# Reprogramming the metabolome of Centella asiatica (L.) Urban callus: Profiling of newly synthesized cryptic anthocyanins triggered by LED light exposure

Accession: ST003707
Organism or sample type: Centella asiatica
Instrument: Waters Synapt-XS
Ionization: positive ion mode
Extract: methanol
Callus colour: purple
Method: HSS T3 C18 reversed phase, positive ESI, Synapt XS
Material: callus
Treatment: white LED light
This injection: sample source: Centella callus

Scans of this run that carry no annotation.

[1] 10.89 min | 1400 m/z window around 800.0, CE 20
n	mass	RA
1	177.0740	100
2	369.1205	21
3	369.1453	34

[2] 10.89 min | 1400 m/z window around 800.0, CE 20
n	mass	RA
1	369.0907	34
2	369.1169	100
3	369.1438	12

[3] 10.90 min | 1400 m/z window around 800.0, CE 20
n	mass	RA
1	369.1221	100
2	369.1360	71

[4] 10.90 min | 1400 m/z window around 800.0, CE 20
n	mass	RA
1	369.1195	93
2	369.1327	100

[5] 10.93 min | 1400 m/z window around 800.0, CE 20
n	mass	RA
1	369.1094	85
2	369.1346	100

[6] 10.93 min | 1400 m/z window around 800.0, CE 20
n	mass	RA
1	369.1322	100

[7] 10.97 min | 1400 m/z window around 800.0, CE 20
n	mass	RA
1	369.1094	100
2	369.1319	90

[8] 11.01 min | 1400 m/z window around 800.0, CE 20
n	mass	RA
1	177.0716	100

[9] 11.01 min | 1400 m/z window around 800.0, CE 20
n	mass	RA
1	177.0738	100

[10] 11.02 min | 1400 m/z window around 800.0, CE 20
n	mass	RA
1	177.0658	93
2	177.0768	100

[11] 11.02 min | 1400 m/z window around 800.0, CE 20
n	mass	RA
1	177.0672	100
2	177.0768	60

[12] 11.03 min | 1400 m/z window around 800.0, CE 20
n	mass	RA
1	177.0707	100
